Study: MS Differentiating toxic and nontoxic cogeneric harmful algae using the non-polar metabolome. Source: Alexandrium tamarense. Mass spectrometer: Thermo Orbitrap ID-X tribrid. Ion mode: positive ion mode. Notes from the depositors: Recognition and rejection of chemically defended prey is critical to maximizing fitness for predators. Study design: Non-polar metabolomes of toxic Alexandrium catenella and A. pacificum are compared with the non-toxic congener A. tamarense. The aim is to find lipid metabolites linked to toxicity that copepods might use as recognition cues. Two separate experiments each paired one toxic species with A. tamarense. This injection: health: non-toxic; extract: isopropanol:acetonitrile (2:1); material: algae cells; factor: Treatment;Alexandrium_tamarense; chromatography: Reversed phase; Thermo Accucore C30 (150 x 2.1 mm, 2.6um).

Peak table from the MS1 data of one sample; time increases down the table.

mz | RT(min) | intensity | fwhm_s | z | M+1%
242.000 | 0.73 | 2.7e6 | 2 | 1 | 28
284.047 | 0.73 | 1.6e6 | 2 | 1 | 27
265.016 | 0.73 | 1.5e6 | 2 | 1 | 27
224.990 | 0.73 | 9.3e5 | 2 | - | -
337.969 | 0.73 | 9.1e5 | 2 | - | -
261.031 | 0.73 | 8.4e5 | 2 | - | -
152.036 | 0.73 | 7.2e5 | 3 | - | -
243.020 | 0.73 | 6.9e5 | 2 | - | -
157.058 | 0.73 | 6.7e5 | 3 | - | -
171.067 | 0.73 | 6.2e5 | 2 | - | -
357.000 | 0.73 | 5.4e5 | 2 | - | -
250.950 | 0.73 | 5.3e5 | 4 | - | -
339.967 | 0.73 | 4.3e5 | 2 | - | -
254.987 | 0.74 | 1.6e6 | 2 | - | -
202.180 | 0.74 | 1.5e6 | 3 | - | -
274.018 | 0.74 | 1.5e6 | 2 | - | -
256.984 | 0.74 | 9.1e5 | 2 | - | -
614.385 | 0.74 | 8.0e5 | 4 | - | -
227.139 | 0.74 | 7.7e5 | 4 | - | -
179.074 | 0.74 | 7.4e5 | 6 | - | -
252.144 | 0.74 | 7.4e5 | 4 | - | -
160.037 | 0.74 | 6.5e5 | 2 | - | -
592.372 | 0.74 | 6.5e5 | 4 | 2 | 64
190.056 | 0.74 | 5.9e5 | 3 | - | -
746.464 | 0.74 | 5.4e5 | 4 | 2 | 65
570.359 | 0.74 | 5.2e5 | 4 | 2 | 47
415.120 | 0.74 | 4.8e5 | 2 | - | -
245.113 | 0.74 | 2.0e6 | 4 | 1 | 11
174.149 | 0.74 | 1.3e6 | 4 | - | -
160.133 | 0.74 | 1.2e6 | 3 | - | -
298.012 | 0.74 | 9.4e5 | 2 | - | -
658.411 | 0.74 | 8.4e5 | 4 | 2 | 78
680.425 | 0.74 | 8.0e5 | 4 | 2 | 68
166.086 | 0.74 | 7.5e5 | 4 | - | -
152.071 | 0.74 | 6.3e5 | 5 | - | -
724.451 | 0.74 | 5.9e5 | 4 | 2 | 86
300.009 | 0.74 | 5.8e5 | 3 | - | -
1048.647 | 0.74 | 4.0e5 | 2 | - | -
171.044 | 0.75 | 2.9e6 | 2 | 1 | 13
213.091 | 0.75 | 2.8e6 | 2 | - | -
153.034 | 0.75 | 2.6e6 | 4 | 1 | 9
184.032 | 0.75 | 2.3e6 | 2 | - | -
180.102 | 0.75 | 2.3e6 | 4 | 1 | 10
267.014 | 0.75 | 1.2e6 | 3 | 1 | 21
285.025 | 0.75 | 1.2e6 | 3 | - | -
308.041 | 0.75 | 9.7e5 | 3 | - | -
613.341 | 0.75 | 9.7e5 | 3 | - | -
202.042 | 0.75 | 9.7e5 | 3 | - | -
657.367 | 0.75 | 8.7e5 | 3 | 1 | 29
166.065 | 0.75 | 7.9e5 | 3 | - | -
636.398 | 0.75 | 6.9e5 | 5 | 2 | 91
203.022 | 0.75 | 6.8e5 | 4 | - | -
203.062 | 0.75 | 6.6e5 | 2 | - | -
324.973 | 0.75 | 6.4e5 | 3 | - | -
200.964 | 0.75 | 6.3e5 | 2 | - | -
701.393 | 0.75 | 6.2e5 | 2 | - | -
702.438 | 0.75 | 5.8e5 | 4 | 2 | 66
210.992 | 0.75 | 4.0e5 | 2 | - | -
349.183 | 0.76 | 3.7e6 | 3 | 1 | 18
305.157 | 0.76 | 3.1e6 | 3 | 1 | 14
393.210 | 0.76 | 3.0e6 | 3 | 1 | 16
784.490 | 0.76 | 2.7e6 | 4 | 1 | 37
437.236 | 0.76 | 2.4e6 | 3 | 1 | 16
525.288 | 0.76 | 2.2e6 | 3 | 1 | 20
245.067 | 0.76 | 2.1e6 | 3 | - | -
228.057 | 0.76 | 2.1e6 | 2 | - | -
331.008 | 0.76 | 2.1e6 | 2 | - | -
481.262 | 0.76 | 2.0e6 | 3 | 1 | 21
333.005 | 0.76 | 1.9e6 | 3 | - | -
569.314 | 0.76 | 1.6e6 | 3 | - | -
828.516 | 0.76 | 1.5e6 | 4 | 1 | 47
541.262 | 0.76 | 1.4e6 | 3 | 1 | 38
872.543 | 0.76 | 9.8e5 | 4 | 1 | 35
277.045 | 0.76 | 9.0e5 | 3 | - | -
407.028 | 0.76 | 8.6e5 | 3 | - | -
335.002 | 0.76 | 7.8e5 | 3 | 1 | 33
673.341 | 0.76 | 7.0e5 | 3 | 1 | 25
916.569 | 0.76 | 6.7e5 | 4 | 1 | 77
375.980 | 0.76 | 6.5e5 | 2 | - | -
614.887 | 0.76 | 5.7e5 | 4 | - | -
960.595 | 0.76 | 5.5e5 | 4 | 1 | 50
247.064 | 0.76 | 5.5e5 | 3 | - | -
717.367 | 0.76 | 5.4e5 | 3 | - | -
287.074 | 0.76 | 5.2e5 | 3 | - | -
231.051 | 0.76 | 5.2e5 | 3 | - | -
423.275 | 0.76 | 4.7e5 | 6 | - | -
1004.621 | 0.76 | 4.7e5 | 3 | 1 | 49
345.032 | 0.76 | 4.5e5 | 2 | - | -
377.977 | 0.76 | 4.3e5 | 2 | - | -
221.021 | 0.76 | 4.1e5 | 3 | - | -
740.464 | 0.77 | 3.7e6 | 4 | 1 | 35
371.228 | 0.77 | 3.5e6 | 3 | 1 | 16
352.066 | 0.77 | 3.1e6 | 4 | 1 | 11
260.113 | 0.77 | 2.8e6 | 4 | 1 | 10
365.157 | 0.77 | 2.6e6 | 3 | 1 | 16
409.183 | 0.77 | 2.0e6 | 3 | 1 | 18
497.236 | 0.77 | 1.8e6 | 3 | 1 | 17
312.109 | 0.77 | 1.6e6 | 2 | - | -
453.210 | 0.77 | 1.6e6 | 3 | 1 | 28
261.131 | 0.77 | 1.5e6 | 2 | - | -
465.046 | 0.77 | 1.3e6 | 4 | 1 | 42
415.254 | 0.77 | 1.2e6 | 4 | 1 | 17
539.304 | 0.77 | 1.2e6 | 2 | - | -
200.165 | 0.77 | 1.1e6 | 3 | - | -
467.301 | 0.77 | 9.9e5 | 3 | - | -
321.131 | 0.77 | 9.8e5 | 3 | - | -
585.288 | 0.77 | 9.5e5 | 4 | - | -
583.330 | 0.77 | 8.5e5 | 2 | - | -
455.017 | 0.77 | 8.4e5 | 3 | - | -
217.105 | 0.77 | 8.3e5 | 2 | - | -
629.314 | 0.77 | 8.0e5 | 3 | 1 | 32
459.280 | 0.77 | 7.2e5 | 4 | - | -
627.356 | 0.77 | 6.9e5 | 2 | - | -
457.014 | 0.77 | 6.2e5 | 3 | - | -
277.105 | 0.77 | 6.2e5 | 3 | - | -
504.338 | 0.77 | 5.5e5 | 5 | - | -
445.288 | 0.77 | 5.5e5 | 4 | 2 | 61
511.327 | 0.77 | 5.4e5 | 2 | - | -
315.101 | 0.77 | 4.7e5 | 2 | - | -
405.031 | 0.77 | 4.5e5 | 2 | - | -
489.314 | 0.77 | 4.2e5 | 4 | 2 | 47
407.225 | 0.78 | 2.5e6 | 2 | - | -
239.149 | 0.78 | 2.3e6 | 4 | 1 | 13
363.199 | 0.78 | 2.2e6 | 2 | 1 | 13
511.252 | 0.78 | 2.2e6 | 3 | 1 | 21
599.304 | 0.78 | 1.3e6 | 3 | - | -
451.251 | 0.78 | 1.2e6 | 3 | - | -
701.494 | 0.78 | 1.1e6 | 4 | 1 | 27
319.173 | 0.78 | 1.0e6 | 3 | - | -
195.123 | 0.78 | 8.5e5 | 4 | - | -
408.270 | 0.78 | 7.9e5 | 4 | - | -
495.278 | 0.78 | 7.1e5 | 3 | - | -
328.233 | 0.78 | 7.0e5 | 4 | - | -
687.356 | 0.78 | 5.9e5 | 3 | - | -
386.257 | 0.78 | 5.4e5 | 4 | - | -
650.396 | 0.78 | 4.2e5 | 6 | - | -
294.170 | 0.78 | 3.9e5 | 5 | - | -
467.225 | 0.79 | 2.9e6 | 3 | 1 | 18
798.506 | 0.79 | 2.4e6 | 3 | 1 | 39
453.845 | 0.79 | 1.6e6 | 3 | - | -
555.278 | 0.79 | 1.5e6 | 3 | 1 | 27
842.532 | 0.79 | 1.4e6 | 4 | 1 | 62
329.134 | 0.79 | 9.6e5 | 6 | - | -
886.558 | 0.79 | 8.4e5 | 3 | 1 | 40
335.147 | 0.79 | 8.3e5 | 3 | - | -
643.330 | 0.79 | 8.1e5 | 3 | - | -
241.079 | 0.79 | 7.0e5 | 3 | - | -
173.448 | 0.79 | 6.7e5 | 6 | - | -
332.129 | 0.79 | 6.2e5 | 3 | 1 | 28
401.262 | 0.79 | 5.1e5 | 6 | - | -
430.265 | 0.79 | 4.4e5 | 3 | - | -
452.296 | 0.79 | 4.3e5 | 3 | - | -
518.317 | 0.79 | 4.1e5 | 4 | - | -
385.243 | 0.80 | 3.2e6 | 3 | 1 | 27
340.259 | 0.80 | 1.8e6 | 4 | 1 | 20
696.538 | 0.80 | 1.7e6 | 3 | 1 | 24
342.249 | 0.80 | 1.6e6 | 3 | - | -
430.301 | 0.80 | 1.5e6 | 4 | 1 | 23
207.186 | 0.80 | 1.3e6 | 3 | - | -
372.259 | 0.80 | 1.3e6 | 5 | - | -
253.165 | 0.80 | 1.3e6 | 3 | - | -
429.269 | 0.80 | 9.5e5 | 3 | - | -
240.082 | 0.80 | 8.7e5 | 4 | - | -
905.680 | 0.80 | 8.4e5 | 3 | 1 | 63
258.097 | 0.80 | 7.8e5 | 3 | - | -
270.191 | 0.80 | 7.5e5 | 3 | - | -
518.353 | 0.80 | 6.9e5 | 3 | - | -
460.312 | 0.80 | 5.8e5 | 5 | - | -
372.223 | 0.80 | 5.8e5 | 3 | - | -
173.449 | 0.80 | 5.7e5 | 6 | - | -
386.239 | 0.80 | 4.9e5 | 3 | - | -
450.282 | 0.80 | 4.7e5 | 4 | - | -
474.291 | 0.80 | 3.9e5 | 3 | - | -
386.275 | 0.81 | 2.3e6 | 3 | 1 | 22
724.570 | 0.81 | 2.0e6 | 4 | 1 | 41
216.123 | 0.81 | 1.4e6 | 3 | - | -
256.082 | 0.81 | 9.8e5 | 4 | - | -
498.401 | 0.81 | 7.8e5 | 3 | 1 | 35
306.118 | 0.81 | 6.8e5 | 3 | - | -
276.108 | 0.81 | 6.7e5 | 3 | - | -
548.364 | 0.81 | 5.0e5 | 3 | - | -
566.428 | 0.81 | 4.8e5 | 4 | - | -
322.138 | 0.81 | 4.3e5 | 4 | - | -
204.123 | 0.81 | 4.1e5 | 3 | - | -
233.201 | 0.82 | 9.4e5 | 2 | - | -
416.285 | 0.82 | 8.1e5 | 4 | - | -
374.181 | 0.82 | 7.9e5 | 4 | - | -
344.170 | 0.82 | 7.6e5 | 4 | - | -
332.170 | 0.82 | 6.9e5 | 5 | - | -
242.139 | 0.82 | 6.2e5 | 4 | - | -
474.327 | 0.82 | 6.0e5 | 4 | 1 | 38
448.269 | 0.82 | 4.3e5 | 5 | - | -
389.192 | 0.83 | 5.3e5 | 3 | - | -
558.348 | 0.83 | 4.6e5 | 3 | - | -
232.154 | 0.84 | 6.5e5 | 5 | - | -
364.212 | 0.84 | 5.4e5 | 5 | - | -
323.233 | 0.84 | 4.3e5 | 3 | - | -
388.197 | 0.84 | 3.9e5 | 5 | - | -
314.196 | 0.84 | 3.9e5 | 4 | - | -
400.233 | 0.85 | 7.8e5 | 5 | - | -
